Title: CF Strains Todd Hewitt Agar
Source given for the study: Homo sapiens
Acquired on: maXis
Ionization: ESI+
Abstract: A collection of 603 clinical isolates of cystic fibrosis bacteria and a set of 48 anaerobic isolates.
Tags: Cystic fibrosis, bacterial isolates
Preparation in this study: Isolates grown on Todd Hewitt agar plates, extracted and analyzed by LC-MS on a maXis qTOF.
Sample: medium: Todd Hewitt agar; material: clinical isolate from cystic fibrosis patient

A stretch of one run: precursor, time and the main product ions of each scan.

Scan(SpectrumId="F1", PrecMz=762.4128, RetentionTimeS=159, msms={
    136.0771: 31,
    181.0956: 27,
    239.1491: 55,
    240.1337: 51,
    257.1585: 49,
    292.1287: 50,
    343.2296: 51,
    582.3160: 24,
    745.3765: 25,
    762.4078: 100
})

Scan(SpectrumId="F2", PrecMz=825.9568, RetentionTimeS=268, msms={
    199.1036: 17,
    244.1270: 19,
    344.1798: 100,
    360.1836: 21,
    472.2511: 29,
    583.3195: 19,
    707.4084: 22,
    708.4139: 24,
    725.4208: 55,
    726.4261: 30
})

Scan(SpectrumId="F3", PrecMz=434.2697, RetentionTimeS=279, msms={
    120.0800: 22,
    169.1297: 28,
    184.1352: 24,
    197.1275: 88,
    217.1385: 25,
    245.1230: 22,
    296.1942: 100,
    367.2690: 25,
    395.2625: 69,
    396.2653: 32
})

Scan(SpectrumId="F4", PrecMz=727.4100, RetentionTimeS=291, msms={
    173.1328: 30,
    197.1253: 25,
    226.1199: 21,
    227.1037: 27,
    287.1505: 24,
    344.1804: 25,
    473.2736: 100,
    583.3187: 30,
    636.3362: 25,
    653.3681: 49
})

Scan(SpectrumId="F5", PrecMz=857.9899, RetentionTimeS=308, msms={
    105.9722: 9,
    181.9310: 9,
    296.1868: 8,
    314.1840: 20,
    410.2485: 8,
    473.2725: 100,
    474.2763: 47,
    572.3373: 21,
    638.3505: 9,
    707.5215: 8
})

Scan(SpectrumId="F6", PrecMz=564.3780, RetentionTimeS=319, msms={
    109.0643: 32,
    133.1056: 42,
    217.0798: 31,
    276.9608: 33,
    295.0149: 30,
    360.2233: 36,
    435.8795: 36,
    469.1891: 30,
    512.2829: 30,
    564.3772: 100
})

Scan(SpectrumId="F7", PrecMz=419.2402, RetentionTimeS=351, msms={
    105.0759: 12,
    123.0775: 15,
    131.0010: 15,
    141.0201: 12,
    236.1197: 16,
    246.9915: 12,
    282.0757: 11,
    327.1348: 12,
    328.1891: 12,
    419.2386: 100
})

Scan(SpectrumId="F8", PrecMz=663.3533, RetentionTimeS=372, msms={
    116.9949: 18,
    136.0551: 15,
    226.1169: 17,
    269.9785: 15,
    324.8843: 16,
    325.1746: 24,
    437.1898: 68,
    438.2034: 22,
    618.0173: 18,
    663.3591: 100
})

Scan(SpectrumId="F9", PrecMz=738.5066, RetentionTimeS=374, msms={
    120.9892: 33,
    177.0921: 42,
    183.9750: 37,
    414.2617: 33,
    437.1888: 97,
    438.1906: 53,
    458.0565: 34,
    466.1459: 32,
    735.3947: 33,
    738.5081: 100
})

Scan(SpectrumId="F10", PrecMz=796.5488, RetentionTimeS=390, msms={
    135.0020: 28,
    340.1515: 26,
    402.1397: 26,
    425.0976: 24,
    459.0900: 30,
    515.2303: 48,
    609.1483: 27,
    674.3121: 28,
    688.9772: 28,
    796.5426: 100
})

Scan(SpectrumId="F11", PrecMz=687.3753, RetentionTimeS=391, msms={
    317.1407: 9,
    323.1601: 5,
    335.1525: 19,
    336.1522: 7,
    353.1617: 16,
    353.2146: 6,
    409.1882: 100,
    410.1908: 26,
    411.1904: 8,
    595.3230: 7
})

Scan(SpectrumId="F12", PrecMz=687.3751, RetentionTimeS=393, msms={
    317.1394: 9,
    335.1510: 35,
    353.1617: 19,
    371.1552: 5,
    409.1887: 100,
    410.1911: 25,
    410.2358: 7,
    411.1856: 7,
    595.3304: 6,
    596.3367: 4
})

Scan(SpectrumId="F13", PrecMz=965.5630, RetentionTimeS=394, msms={
    247.7697: 4,
    301.1718: 3,
    409.1882: 100,
    410.1923: 19,
    411.1927: 5,
    529.2863: 5,
    595.3253: 16,
    596.3252: 6,
    687.3785: 7,
    963.3859: 4
})

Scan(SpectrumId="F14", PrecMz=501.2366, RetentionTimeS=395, msms={
    317.1399: 32,
    318.1495: 12,
    335.1523: 100,
    336.1554: 25,
    353.1603: 53,
    355.0954: 11,
    372.1757: 11,
    409.1951: 45,
    410.1982: 18,
    410.2412: 12
})

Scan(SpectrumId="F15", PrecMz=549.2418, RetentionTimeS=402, msms={
    171.0755: 16,
    236.0376: 17,
    271.9718: 16,
    287.0729: 18,
    321.1120: 18,
    457.1945: 20,
    475.2011: 100,
    476.2135: 32,
    493.2237: 23,
    547.3881: 30
})

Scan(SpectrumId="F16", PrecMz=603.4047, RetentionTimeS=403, msms={
    147.1136: 13,
    189.1116: 15,
    263.1948: 12,
    360.2306: 13,
    371.1713: 14,
    372.9390: 14,
    458.2004: 14,
    491.9575: 14,
    497.2584: 13,
    603.4091: 100
})

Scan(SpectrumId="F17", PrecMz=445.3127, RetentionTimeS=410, msms={
    130.9972: 12,
    149.1365: 16,
    173.1277: 24,
    177.1317: 14,
    265.9533: 15,
    293.1844: 15,
    341.3447: 13,
    398.2867: 15,
    423.1833: 16,
    445.3126: 100
})

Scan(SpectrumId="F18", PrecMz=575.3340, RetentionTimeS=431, msms={
    142.9484: 14,
    202.9630: 14,
    282.2799: 14,
    299.1596: 100,
    300.1689: 27,
    303.1355: 13,
    306.0707: 13,
    317.1671: 15,
    381.2937: 14,
    420.2064: 14
})

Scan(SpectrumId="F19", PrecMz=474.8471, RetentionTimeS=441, msms={
    79.0661: 68,
    103.0905: 64,
    120.0726: 72,
    147.1211: 72,
    175.1310: 65,
    175.1609: 68,
    231.1670: 75,
    298.2267: 68,
    386.2041: 63,
    422.2151: 100
})

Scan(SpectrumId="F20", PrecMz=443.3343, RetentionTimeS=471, msms={
    107.0866: 14,
    109.0000: 14,
    164.1678: 13,
    181.1268: 19,
    213.1425: 15,
    226.1445: 14,
    277.1464: 13,
    299.2128: 15,
    440.4170: 16,
    443.3331: 100
})

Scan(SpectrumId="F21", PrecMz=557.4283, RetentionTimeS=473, msms={
    116.0720: 7,
    223.1433: 7,
    224.1005: 7,
    290.2085: 100,
    291.2123: 12,
    329.0430: 8,
    501.3197: 8,
    529.3608: 13,
    554.3709: 12,
    554.8691: 14
})

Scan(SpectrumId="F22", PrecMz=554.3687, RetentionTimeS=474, msms={
    117.0910: 17,
    157.1029: 24,
    244.1646: 34,
    249.0674: 13,
    290.2073: 22,
    317.1096: 13,
    407.2773: 16,
    447.2937: 20,
    497.3700: 13,
    554.3676: 100
})

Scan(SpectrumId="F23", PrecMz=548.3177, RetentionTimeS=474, msms={
    117.0910: 18,
    188.1450: 24,
    234.1475: 42,
    235.1509: 22,
    252.1589: 25,
    267.1640: 18,
    376.1667: 35,
    389.2540: 26,
    488.3004: 20,
    548.3197: 100
})

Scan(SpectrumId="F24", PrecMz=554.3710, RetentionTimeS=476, msms={
    117.0911: 15,
    250.1355: 21,
    290.2085: 21,
    331.2104: 17,
    389.2484: 23,
    447.2914: 27,
    492.2983: 16,
    505.3384: 16,
    529.3679: 36,
    554.3715: 100
})

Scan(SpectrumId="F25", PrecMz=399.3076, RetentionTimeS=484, msms={
    86.0991: 15,
    149.0078: 15,
    156.0884: 16,
    161.0144: 15,
    185.0902: 14,
    196.1694: 16,
    256.2931: 14,
    289.8275: 14,
    366.4055: 22,
    399.3045: 100
})

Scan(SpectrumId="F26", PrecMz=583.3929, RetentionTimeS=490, msms={
    157.1018: 15,
    233.1711: 19,
    291.2203: 18,
    331.2089: 21,
    372.2372: 17,
    389.2392: 34,
    447.2893: 20,
    448.2869: 15,
    579.9467: 15,
    583.3906: 100
})

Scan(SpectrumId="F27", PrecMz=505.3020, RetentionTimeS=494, msms={
    84.9135: 15,
    149.1001: 13,
    185.1335: 15,
    208.1382: 19,
    291.0168: 15,
    292.1678: 15,
    379.1963: 14,
    448.3104: 17,
    503.3539: 21,
    505.3088: 100
})

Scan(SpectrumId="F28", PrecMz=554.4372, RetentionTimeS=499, msms={
    128.1031: 20,
    251.1401: 14,
    254.8793: 14,
    265.1819: 14,
    283.2624: 33,
    305.2463: 12,
    340.3190: 100,
    341.3242: 47,
    346.0061: 12,
    366.3422: 12
})

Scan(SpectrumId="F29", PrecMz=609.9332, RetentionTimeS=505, msms={
    117.0904: 72,
    157.1017: 90,
    157.1191: 79,
    175.1292: 78,
    186.1222: 95,
    233.1795: 70,
    251.1802: 78,
    389.2546: 100,
    505.3324: 74,
    519.2689: 65
})

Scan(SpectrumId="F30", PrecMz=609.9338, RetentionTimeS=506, msms={
    117.0903: 73,
    137.1029: 52,
    175.1339: 95,
    186.1230: 100,
    233.1753: 45,
    244.1720: 41,
    389.2496: 71,
    447.2816: 69,
    448.2930: 56,
    505.3299: 50
})

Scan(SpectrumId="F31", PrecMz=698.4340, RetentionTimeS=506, msms={
    99.0832: 11,
    110.1089: 10,
    247.1320: 10,
    249.1581: 9,
    359.0206: 13,
    360.2288: 15,
    519.2626: 18,
    639.4360: 9,
    641.4066: 9,
    698.4329: 100
})

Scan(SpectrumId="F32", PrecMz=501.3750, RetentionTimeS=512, msms={
    135.0896: 8,
    151.0765: 12,
    167.0863: 9,
    169.0490: 8,
    193.0475: 8,
    195.0628: 12,
    199.1012: 10,
    223.0657: 9,
    275.1435: 8,
    501.3741: 100
})

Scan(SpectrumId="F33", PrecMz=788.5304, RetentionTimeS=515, msms={
    83.0463: 23,
    101.9132: 21,
    132.1008: 100,
    132.9852: 21,
    159.0957: 23,
    195.0020: 23,
    323.1744: 23,
    433.1810: 23,
    471.2347: 27,
    527.2993: 29
})

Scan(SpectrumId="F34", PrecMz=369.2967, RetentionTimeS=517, msms={
    107.0845: 8,
    109.0996: 7,
    123.1150: 7,
    231.0928: 6,
    256.2971: 9,
    260.1309: 7,
    264.9749: 7,
    324.3229: 24,
    326.3228: 7,
    369.2974: 100
})

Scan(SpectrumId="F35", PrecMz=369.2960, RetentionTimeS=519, msms={
    99.0436: 18,
    141.0672: 17,
    164.9274: 13,
    167.9949: 12,
    172.0359: 15,
    191.1812: 15,
    260.1270: 20,
    324.3222: 60,
    325.3334: 12,
    369.2975: 100
})

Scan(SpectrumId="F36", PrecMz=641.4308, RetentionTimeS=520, msms={
    115.0761: 13,
    117.0919: 15,
    175.1345: 24,
    215.1455: 30,
    242.2886: 17,
    244.1640: 18,
    389.2481: 25,
    505.3410: 16,
    638.4156: 13,
    641.4300: 100
})

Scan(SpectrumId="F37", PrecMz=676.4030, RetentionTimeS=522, msms={
    185.0942: 21,
    267.1314: 18,
    288.1591: 23,
    306.1717: 48,
    337.0226: 22,
    575.4855: 18,
    581.2431: 56,
    616.3854: 18,
    638.3035: 25,
    676.3984: 100
})

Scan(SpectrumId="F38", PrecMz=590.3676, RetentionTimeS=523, msms={
    223.0981: 11,
    234.1461: 32,
    262.1405: 14,
    280.1549: 14,
    418.2168: 21,
    470.3186: 11,
    478.2368: 22,
    530.3424: 56,
    534.3416: 18,
    590.3652: 100
})

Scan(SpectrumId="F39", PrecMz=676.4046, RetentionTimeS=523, msms={
    290.1734: 20,
    304.1438: 23,
    306.1702: 40,
    309.1356: 20,
    556.3618: 19,
    581.2418: 34,
    616.3803: 33,
    617.3886: 22,
    637.3149: 18,
    676.4034: 100
})

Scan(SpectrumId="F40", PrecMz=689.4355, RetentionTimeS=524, msms={
    109.1019: 18,
    399.2361: 19,
    436.2864: 22,
    437.3011: 16,
    459.2321: 19,
    551.5043: 28,
    607.4348: 23,
    629.4185: 26,
    630.4195: 18,
    689.4380: 100
})

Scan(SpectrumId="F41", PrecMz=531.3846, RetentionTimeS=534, msms={
    177.0576: 14,
    177.0880: 100,
    177.1171: 16,
    178.0903: 76,
    281.1670: 34,
    309.1991: 26,
    311.0641: 16,
    314.0937: 15,
    347.8877: 18,
    423.1968: 17
})

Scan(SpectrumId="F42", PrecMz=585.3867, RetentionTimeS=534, msms={
    205.1708: 42,
    207.1325: 20,
    260.1275: 22,
    317.1835: 27,
    335.1947: 19,
    421.2528: 100,
    422.2608: 40,
    423.2606: 20,
    583.4092: 23,
    585.3852: 56
})

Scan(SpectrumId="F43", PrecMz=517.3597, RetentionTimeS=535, msms={
    213.0717: 25,
    276.1612: 21,
    303.1648: 37,
    331.1579: 19,
    371.1675: 18,
    405.2362: 56,
    458.2047: 19,
    515.3502: 37,
    515.3978: 38,
    517.3600: 100
})

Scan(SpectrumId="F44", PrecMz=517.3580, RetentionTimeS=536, msms={
    107.0511: 16,
    149.0610: 28,
    205.1194: 26,
    220.1420: 17,
    236.1589: 16,
    247.1059: 23,
    248.1239: 21,
    303.1643: 24,
    405.2359: 25,
    517.3596: 100
})

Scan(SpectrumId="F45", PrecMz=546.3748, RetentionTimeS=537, msms={
    189.0524: 8,
    190.1199: 7,
    276.1597: 8,
    434.2501: 23,
    435.2513: 8,
    437.2143: 7,
    489.3116: 9,
    543.3802: 11,
    544.3735: 7,
    546.3760: 100
})

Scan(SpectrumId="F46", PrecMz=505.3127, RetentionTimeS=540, msms={
    158.9100: 14,
    209.1146: 10,
    230.0499: 10,
    233.0750: 10,
    237.1095: 61,
    291.1795: 11,
    393.1804: 13,
    457.2906: 15,
    503.3039: 10,
    505.3152: 100
})

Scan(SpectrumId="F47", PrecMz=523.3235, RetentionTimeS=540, msms={
    140.0703: 10,
    190.1227: 10,
    207.0631: 13,
    262.1060: 15,
    264.1233: 14,
    411.1984: 11,
    412.2010: 13,
    520.3210: 18,
    521.3097: 17,
    523.3240: 100
})

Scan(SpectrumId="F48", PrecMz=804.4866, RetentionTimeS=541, msms={
    233.1751: 11,
    366.2209: 10,
    678.6873: 11,
    740.4305: 14,
    741.4459: 10,
    743.4769: 14,
    744.4507: 18,
    801.4783: 17,
    802.4745: 19,
    804.4854: 100
})

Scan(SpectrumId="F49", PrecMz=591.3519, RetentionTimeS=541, msms={
    235.1365: 30,
    263.1254: 34,
    281.1362: 31,
    282.1425: 25,
    286.1470: 23,
    310.3015: 24,
    322.1680: 23,
    334.2202: 20,
    337.1950: 24,
    591.3522: 100
})

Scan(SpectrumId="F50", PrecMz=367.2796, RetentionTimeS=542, msms={
    109.1305: 21,
    114.1248: 19,
    183.1839: 45,
    211.1051: 32,
    223.1342: 21,
    229.1157: 29,
    264.2663: 26,
    324.3230: 100,
    326.2145: 23,
    365.2583: 22
})

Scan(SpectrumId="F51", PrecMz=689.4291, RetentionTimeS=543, msms={
    352.2236: 18,
    379.2298: 19,
    551.5107: 37,
    570.3994: 19,
    607.4298: 20,
    628.3884: 19,
    629.4086: 41,
    686.4518: 19,
    687.3877: 19,
    689.4335: 100
})

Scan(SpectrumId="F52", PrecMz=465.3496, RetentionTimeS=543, msms={
    163.1089: 25,
    190.1215: 21,
    191.1056: 39,
    209.1174: 18,
    232.1319: 19,
    250.1425: 32,
    278.1444: 16,
    306.2074: 24,
    353.2306: 16,
    465.3565: 100
})

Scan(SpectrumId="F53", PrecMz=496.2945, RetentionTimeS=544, msms={
    51.9645: 8,
    156.0063: 8,
    159.0797: 12,
    162.0578: 10,
    187.0588: 8,
    214.9877: 10,
    269.2994: 10,
    354.2267: 9,
    453.3158: 8,
    496.2950: 100
})

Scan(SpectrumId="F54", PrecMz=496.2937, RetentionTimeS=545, msms={
    95.0451: 12,
    143.0838: 10,
    171.0883: 12,
    184.8938: 12,
    211.1316: 13,
    218.1298: 11,
    231.9565: 11,
    308.8731: 17,
    369.3567: 11,
    496.2915: 100
})

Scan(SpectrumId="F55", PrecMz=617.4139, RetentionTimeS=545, msms={
    213.1062: 18,
    221.1348: 18,
    223.1452: 17,
    267.1278: 18,
    305.1458: 19,
    334.1243: 24,
    505.2895: 21,
    557.3901: 19,
    558.3854: 18,
    617.4126: 100
})

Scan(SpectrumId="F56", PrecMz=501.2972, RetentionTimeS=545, msms={
    121.1030: 17,
    137.1333: 18,
    195.0657: 18,
    205.9928: 23,
    223.0932: 20,
    237.1135: 31,
    385.1773: 17,
    499.2835: 18,
    499.3564: 17,
    501.2908: 100
})

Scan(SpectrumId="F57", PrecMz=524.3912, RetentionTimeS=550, msms={
    150.0915: 24,
    164.9355: 17,
    245.1521: 17,
    381.1851: 20,
    381.3249: 17,
    425.1807: 23,
    481.2433: 100,
    482.2476: 29,
    521.3359: 19,
    522.5975: 26
})

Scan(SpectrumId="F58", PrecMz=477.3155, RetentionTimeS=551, msms={
    80.9188: 21,
    185.1024: 21,
    253.0639: 31,
    291.0759: 47,
    347.1420: 35,
    365.1899: 24,
    403.1996: 100,
    404.2026: 28,
    459.2633: 26,
    477.3195: 81
})

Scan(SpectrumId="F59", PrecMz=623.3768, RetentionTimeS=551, msms={
    193.0849: 21,
    225.1050: 16,
    237.0827: 28,
    239.0885: 28,
    255.0778: 18,
    363.2751: 16,
    421.2579: 36,
    561.3281: 21,
    621.3513: 24,
    623.3751: 100
})

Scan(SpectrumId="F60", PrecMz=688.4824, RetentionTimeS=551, msms={
    108.0861: 58,
    117.0903: 71,
    157.1029: 67,
    186.1240: 73,
    233.1728: 47,
    381.2950: 100,
    389.2472: 52,
    447.2924: 76,
    551.4991: 49,
    685.4438: 57
})

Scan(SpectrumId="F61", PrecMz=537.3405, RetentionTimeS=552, msms={
    139.0761: 11,
    193.0484: 14,
    213.0738: 18,
    219.1004: 15,
    236.1290: 24,
    269.1396: 12,
    423.2009: 13,
    425.2171: 35,
    535.3235: 27,
    537.3397: 100
})

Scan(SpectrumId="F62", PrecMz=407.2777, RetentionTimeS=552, msms={
    105.0743: 13,
    165.1223: 12,
    174.9904: 12,
    177.0899: 13,
    183.0262: 40,
    251.2597: 12,
    295.1501: 88,
    296.1562: 30,
    360.3207: 17,
    407.2774: 100
})

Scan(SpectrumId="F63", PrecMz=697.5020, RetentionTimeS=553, msms={
    99.0827: 42,
    117.0934: 86,
    175.1329: 50,
    186.1217: 100,
    215.1448: 59,
    244.1694: 39,
    334.1613: 42,
    447.2899: 47,
    680.4748: 43,
    695.4416: 50
})

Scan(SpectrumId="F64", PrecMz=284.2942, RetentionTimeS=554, msms={
    100.0768: 13,
    102.0941: 9,
    114.0935: 17,
    115.0574: 9,
    124.0391: 8,
    143.0794: 9,
    147.0636: 8,
    174.0527: 8,
    186.0532: 9,
    284.2934: 100
})

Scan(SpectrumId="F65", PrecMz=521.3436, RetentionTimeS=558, msms={
    97.0304: 10,
    171.1120: 9,
    176.0647: 9,
    197.0785: 10,
    295.1864: 9,
    381.3251: 9,
    479.2695: 100,
    480.2725: 39,
    481.2752: 11,
    521.3491: 17
})

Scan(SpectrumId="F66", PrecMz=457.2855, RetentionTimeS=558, msms={
    162.1013: 13,
    184.8864: 13,
    211.1262: 12,
    289.1037: 30,
    345.1640: 48,
    346.0664: 12,
    346.1667: 30,
    401.2215: 100,
    402.2235: 16,
    455.3317: 14
})

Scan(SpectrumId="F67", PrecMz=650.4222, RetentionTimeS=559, msms={
    344.1743: 22,
    456.2990: 22,
    478.2779: 27,
    568.4219: 65,
    569.4189: 22,
    590.4018: 85,
    591.4060: 23,
    647.4237: 16,
    648.4405: 15,
    650.4229: 100
})

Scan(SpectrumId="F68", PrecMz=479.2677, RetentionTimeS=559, msms={
    164.9276: 8,
    185.0847: 7,
    202.1024: 9,
    202.8548: 9,
    250.1791: 7,
    291.6851: 9,
    441.3586: 7,
    476.4151: 8,
    477.3389: 8,
    479.2675: 100
})

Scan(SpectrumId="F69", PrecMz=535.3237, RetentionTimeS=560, msms={
    193.0478: 24,
    211.0583: 22,
    213.0698: 25,
    282.2807: 27,
    294.1416: 25,
    371.1678: 22,
    423.1966: 28,
    475.3029: 25,
    477.3159: 23,
    535.3256: 100
})

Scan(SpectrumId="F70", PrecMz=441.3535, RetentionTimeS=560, msms={
    125.0208: 19,
    131.9477: 10,
    157.0809: 10,
    167.0326: 28,
    310.3069: 16,
    328.1912: 15,
    338.2664: 10,
    403.7643: 10,
    419.2816: 10,
    441.3530: 100
})

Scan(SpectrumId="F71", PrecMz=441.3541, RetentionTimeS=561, msms={
    91.0528: 10,
    123.1129: 9,
    153.1026: 10,
    165.0859: 10,
    229.1884: 10,
    310.3036: 10,
    311.3145: 10,
    438.5065: 12,
    439.3187: 17,
    441.3553: 100
})

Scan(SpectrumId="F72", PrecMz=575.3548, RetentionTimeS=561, msms={
    185.0739: 11,
    199.1249: 11,
    251.0941: 17,
    351.1067: 17,
    462.2832: 17,
    463.2279: 22,
    464.2293: 11,
    572.3872: 13,
    573.4211: 36,
    575.3549: 100
})

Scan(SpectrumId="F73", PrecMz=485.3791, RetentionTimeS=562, msms={
    120.9803: 7,
    137.1331: 7,
    162.0501: 7,
    263.2689: 7,
    283.2688: 7,
    322.9592: 7,
    356.2423: 7,
    459.3586: 8,
    460.3745: 8,
    485.3795: 100
})

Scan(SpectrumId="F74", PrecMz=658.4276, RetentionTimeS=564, msms={
    133.1056: 27,
    334.1641: 28,
    336.1797: 35,
    372.2484: 32,
    488.2888: 31,
    554.4183: 31,
    574.3491: 32,
    600.4210: 38,
    656.4117: 53,
    658.4250: 100
})

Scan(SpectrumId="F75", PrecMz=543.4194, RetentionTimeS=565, msms={
    156.0643: 34,
    167.0715: 15,
    183.0620: 49,
    185.0793: 43,
    240.1225: 18,
    258.1318: 40,
    284.2846: 14,
    370.2631: 31,
    482.3811: 20,
    543.4227: 100
})

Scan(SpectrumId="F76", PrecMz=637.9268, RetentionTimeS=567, msms={
    87.0441: 54,
    200.1204: 23,
    203.1285: 26,
    334.1615: 45,
    552.3536: 22,
    554.4205: 20,
    576.3803: 24,
    634.4267: 35,
    635.3760: 100,
    636.4006: 56
})

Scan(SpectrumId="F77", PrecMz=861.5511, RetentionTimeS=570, msms={
    415.1755: 84,
    416.1795: 31,
    471.2379: 100,
    527.2997: 88,
    528.2983: 22,
    581.2397: 47,
    582.2394: 19,
    619.2837: 22,
    620.2913: 23,
    693.3636: 18
})

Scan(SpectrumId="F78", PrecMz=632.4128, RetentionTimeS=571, msms={
    211.0944: 28,
    266.1394: 10,
    293.1748: 11,
    308.1484: 15,
    460.2628: 13,
    570.3715: 7,
    572.3942: 10,
    573.3924: 14,
    630.3934: 18,
    632.4115: 100
})

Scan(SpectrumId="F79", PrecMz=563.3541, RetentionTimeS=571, msms={
    151.0744: 36,
    152.0835: 25,
    169.0868: 27,
    179.0710: 48,
    197.0808: 50,
    392.2388: 20,
    503.3361: 21,
    504.3666: 52,
    561.3250: 29,
    563.3541: 100
})

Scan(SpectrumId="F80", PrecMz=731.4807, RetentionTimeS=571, msms={
    184.0708: 22,
    591.5364: 39,
    592.4366: 16,
    671.4606: 33,
    728.3082: 16,
    728.4930: 46,
    728.9979: 45,
    729.4403: 16,
    729.4943: 27,
    731.4785: 100
})

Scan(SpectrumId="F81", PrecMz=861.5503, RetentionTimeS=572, msms={
    117.0932: 31,
    149.0612: 33,
    259.1749: 33,
    415.1724: 50,
    471.2372: 48,
    472.2389: 27,
    527.2997: 100,
    582.2397: 32,
    619.2939: 37,
    675.3588: 29
})

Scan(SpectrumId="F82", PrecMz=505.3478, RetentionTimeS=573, msms={
    149.0274: 16,
    216.0942: 11,
    279.0896: 14,
    393.2249: 29,
    394.2301: 16,
    502.4774: 15,
    503.2798: 13,
    503.3321: 22,
    503.4042: 11,
    505.3493: 100
})

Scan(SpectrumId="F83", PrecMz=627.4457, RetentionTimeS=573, msms={
    219.0986: 34,
    223.0627: 64,
    225.0421: 36,
    266.1369: 76,
    275.1621: 31,
    284.1421: 40,
    299.0637: 61,
    355.0700: 100,
    371.1001: 34,
    568.4174: 32
})

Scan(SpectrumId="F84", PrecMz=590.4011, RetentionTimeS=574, msms={
    133.0712: 16,
    217.1179: 13,
    310.3103: 29,
    478.2703: 18,
    479.2785: 26,
    488.3753: 14,
    524.0028: 13,
    588.3953: 24,
    588.4697: 20,
    590.3992: 100
})

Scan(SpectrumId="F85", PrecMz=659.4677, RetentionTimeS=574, msms={
    86.0980: 14,
    189.0844: 14,
    264.1181: 16,
    335.2190: 19,
    353.2622: 15,
    368.2052: 20,
    542.3589: 24,
    551.3167: 15,
    629.4743: 20,
    659.4718: 100
})

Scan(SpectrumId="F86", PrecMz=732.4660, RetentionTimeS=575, msms={
    258.1562: 4,
    306.1693: 16,
    324.1774: 5,
    560.3193: 5,
    669.4646: 4,
    671.4565: 4,
    672.4448: 15,
    673.4490: 8,
    730.4448: 8,
    732.4660: 100
})

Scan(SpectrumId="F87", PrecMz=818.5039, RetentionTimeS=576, msms={
    99.9520: 9,
    115.0742: 7,
    392.2151: 15,
    410.2144: 11,
    646.4259: 9,
    757.5033: 9,
    758.4930: 16,
    761.4330: 8,
    815.5076: 10,
    818.4995: 100
})

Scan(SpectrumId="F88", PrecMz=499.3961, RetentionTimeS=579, msms={
    132.0997: 8,
    157.0959: 8,
    189.0872: 8,
    282.1794: 8,
    335.1112: 7,
    429.3427: 9,
    462.3122: 8,
    465.2791: 9,
    483.4194: 7,
    499.3965: 100
})

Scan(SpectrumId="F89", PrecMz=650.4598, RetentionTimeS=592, msms={
    133.1008: 29,
    235.1357: 26,
    263.1269: 34,
    281.1377: 57,
    306.1282: 27,
    336.2128: 28,
    426.2173: 37,
    647.4055: 97,
    648.4200: 99,
    650.4670: 100
})

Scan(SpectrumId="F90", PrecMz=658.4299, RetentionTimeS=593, msms={
    224.1278: 22,
    246.1493: 21,
    292.1548: 30,
    413.2672: 24,
    486.2776: 26,
    577.4583: 22,
    598.4033: 33,
    599.4385: 28,
    655.4564: 42,
    658.4287: 100
})

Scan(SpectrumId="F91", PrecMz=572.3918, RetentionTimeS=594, msms={
    177.0877: 13,
    202.1233: 9,
    248.1275: 25,
    266.1389: 13,
    288.1217: 9,
    400.2449: 11,
    460.2675: 23,
    461.2960: 22,
    512.3677: 16,
    572.3914: 100
})

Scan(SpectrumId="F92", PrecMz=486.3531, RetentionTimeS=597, msms={
    155.0664: 13,
    195.0611: 17,
    262.0989: 22,
    300.2821: 14,
    321.1234: 13,
    374.2270: 40,
    374.3139: 14,
    375.2334: 20,
    483.3553: 20,
    486.3540: 100
})

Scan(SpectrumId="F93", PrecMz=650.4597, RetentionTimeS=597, msms={
    235.1310: 21,
    382.2197: 20,
    426.2093: 22,
    486.3543: 25,
    538.3343: 63,
    587.3920: 23,
    588.3977: 22,
    647.4127: 71,
    648.4125: 75,
    650.4615: 100
})

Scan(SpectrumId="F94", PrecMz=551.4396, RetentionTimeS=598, msms={
    179.1196: 56,
    225.1218: 95,
    243.1319: 100,
    278.1342: 46,
    309.2517: 39,
    337.2465: 47,
    355.2563: 79,
    467.3802: 41,
    511.2919: 45,
    549.3873: 41
})

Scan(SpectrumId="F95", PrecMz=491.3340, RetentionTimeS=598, msms={
    131.0927: 14,
    235.0457: 13,
    357.2075: 13,
    377.1877: 13,
    378.2133: 14,
    379.2078: 33,
    380.2220: 18,
    489.3059: 13,
    489.3358: 15,
    491.3306: 100
})

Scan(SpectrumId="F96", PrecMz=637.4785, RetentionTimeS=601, msms={
    223.1422: 95,
    224.1454: 49,
    269.1495: 62,
    335.1977: 53,
    353.2080: 59,
    363.2610: 60,
    381.2747: 100,
    465.3322: 84,
    466.3362: 50,
    577.4499: 69
})

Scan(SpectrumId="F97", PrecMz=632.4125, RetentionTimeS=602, msms={
    133.0853: 17,
    139.0772: 17,
    222.1206: 16,
    409.2200: 16,
    423.2892: 25,
    520.2870: 44,
    562.9922: 20,
    604.4150: 17,
    630.4417: 21,
    632.4104: 100
})

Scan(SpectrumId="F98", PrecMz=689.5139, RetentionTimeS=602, msms={
    312.2155: 20,
    435.2979: 19,
    498.3459: 24,
    580.3446: 24,
    611.4741: 19,
    632.4467: 77,
    633.4554: 38,
    686.4492: 35,
    687.4824: 35,
    689.5172: 100
})

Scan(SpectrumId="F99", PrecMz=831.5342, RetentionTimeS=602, msms={
    88.0470: 16,
    141.0723: 15,
    186.1332: 15,
    323.1781: 15,
    749.5230: 15,
    750.5385: 24,
    771.5116: 20,
    772.5209: 33,
    829.5221: 23,
    831.5298: 100
})

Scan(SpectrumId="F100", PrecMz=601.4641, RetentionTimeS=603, msms={
    162.1264: 5,
    329.1750: 6,
    365.1911: 5,
    382.1988: 5,
    421.2510: 12,
    486.3836: 5,
    539.3129: 5,
    597.9243: 5,
    599.4011: 5,
    601.4661: 100
})

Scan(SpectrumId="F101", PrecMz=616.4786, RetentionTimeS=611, msms={
    177.0891: 54,
    195.0654: 25,
    213.0800: 56,
    231.1364: 20,
    345.2184: 61,
    441.3080: 30,
    503.3410: 20,
    560.4128: 21,
    573.3711: 21,
    616.4807: 100
})

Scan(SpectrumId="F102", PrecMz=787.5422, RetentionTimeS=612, msms={
    320.1433: 13,
    366.2132: 14,
    449.3587: 15,
    705.5433: 19,
    706.5350: 27,
    727.5276: 31,
    728.5291: 48,
    728.6456: 14,
    785.6180: 13,
    787.5379: 100
})

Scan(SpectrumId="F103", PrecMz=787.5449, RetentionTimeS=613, msms={
    132.1022: 14,
    308.1476: 15,
    593.4064: 14,
    676.4367: 14,
    705.5419: 13,
    706.5329: 22,
    727.5258: 31,
    728.5217: 20,
    785.5170: 15,
    787.5441: 100
})

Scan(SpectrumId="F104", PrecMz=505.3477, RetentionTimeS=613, msms={
    149.0249: 14,
    177.1635: 15,
    263.2371: 14,
    337.1049: 20,
    342.7787: 19,
    393.1633: 14,
    393.2270: 34,
    394.2255: 33,
    503.2809: 69,
    505.3473: 100
})

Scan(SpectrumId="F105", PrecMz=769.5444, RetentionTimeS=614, msms={
    286.1401: 29,
    316.1526: 20,
    332.1471: 22,
    334.1645: 100,
    350.1595: 29,
    352.1727: 92,
    408.2375: 33,
    605.4026: 20,
    712.4755: 28,
    714.4919: 29
})

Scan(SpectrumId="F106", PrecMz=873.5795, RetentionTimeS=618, msms={
    157.1308: 10,
    465.2491: 12,
    688.4754: 12,
    791.5702: 19,
    792.5623: 12,
    813.5531: 24,
    813.7052: 11,
    814.5645: 12,
    871.5960: 12,
    873.5783: 100
})

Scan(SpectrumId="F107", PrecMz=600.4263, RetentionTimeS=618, msms={
    161.0597: 13,
    192.1377: 12,
    225.0741: 24,
    264.1235: 26,
    360.1732: 12,
    377.1851: 12,
    488.2998: 31,
    489.2956: 11,
    490.3105: 30,
    600.4218: 100
})

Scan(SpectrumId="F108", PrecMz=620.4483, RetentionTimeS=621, msms={
    199.1329: 23,
    262.1172: 18,
    284.1838: 16,
    371.1686: 15,
    425.3614: 20,
    475.3727: 17,
    508.3259: 50,
    617.4024: 20,
    618.3970: 20,
    620.4526: 100
})

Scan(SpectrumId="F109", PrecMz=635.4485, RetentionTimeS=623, msms={
    87.0454: 7,
    251.0510: 7,
    307.1015: 7,
    363.1753: 29,
    419.2307: 15,
    521.3116: 18,
    522.3159: 12,
    523.3222: 17,
    633.4357: 48,
    635.4474: 100
})

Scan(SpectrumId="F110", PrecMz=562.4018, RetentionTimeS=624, msms={
    282.2772: 33,
    307.1083: 46,
    310.3079: 19,
    327.3360: 15,
    363.1702: 100,
    364.1751: 16,
    419.2314: 51,
    420.2365: 15,
    475.2968: 26,
    476.2975: 15
})

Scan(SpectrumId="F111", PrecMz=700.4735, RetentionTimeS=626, msms={
    286.1636: 13,
    292.1548: 14,
    320.1447: 23,
    588.3415: 18,
    640.4570: 13,
    640.5038: 14,
    697.5126: 31,
    698.4379: 15,
    698.5098: 16,
    700.4708: 100
})

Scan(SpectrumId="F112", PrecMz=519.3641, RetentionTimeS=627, msms={
    189.1622: 12,
    250.1434: 9,
    251.0440: 16,
    278.1382: 8,
    307.1034: 21,
    363.1727: 18,
    407.2403: 29,
    408.2444: 11,
    517.3782: 17,
    519.3651: 100
})

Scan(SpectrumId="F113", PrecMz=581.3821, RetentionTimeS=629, msms={
    118.0834: 18,
    155.0694: 16,
    176.0619: 23,
    264.1249: 26,
    282.2860: 18,
    397.2323: 19,
    469.2589: 23,
    579.3519: 17,
    579.6539: 17,
    581.3807: 100
})

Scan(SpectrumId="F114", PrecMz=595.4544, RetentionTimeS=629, msms={
    137.1031: 14,
    154.1672: 16,
    192.1416: 14,
    262.1042: 20,
    310.3040: 24,
    313.1890: 16,
    406.1833: 26,
    407.1921: 14,
    593.3724: 30,
    595.4537: 100
})

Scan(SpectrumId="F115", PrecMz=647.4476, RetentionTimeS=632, msms={
    144.0747: 11,
    183.1938: 12,
    323.2956: 11,
    346.2699: 16,
    347.2664: 13,
    478.1931: 11,
    515.1940: 10,
    538.3418: 15,
    645.4878: 46,
    647.4501: 100
})

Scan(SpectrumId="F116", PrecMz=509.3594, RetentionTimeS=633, msms={
    89.0588: 9,
    167.1382: 9,
    298.8516: 10,
    343.1466: 9,
    368.9879: 8,
    397.2356: 12,
    398.2342: 9,
    469.3399: 10,
    507.3298: 11,
    509.3578: 100
})

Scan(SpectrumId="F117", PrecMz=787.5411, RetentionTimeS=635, msms={
    305.1501: 8,
    346.1602: 11,
    705.5341: 20,
    727.5235: 10,
    728.5197: 12,
    729.5118: 8,
    784.5417: 8,
    785.5116: 40,
    786.0106: 38,
    787.5448: 100
})

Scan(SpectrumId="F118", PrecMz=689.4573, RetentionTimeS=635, msms={
    233.1745: 7,
    309.1309: 9,
    310.1328: 9,
    517.3787: 7,
    551.5069: 8,
    577.3177: 7,
    627.4376: 9,
    686.4406: 8,
    687.4561: 9,
    689.4571: 100
})
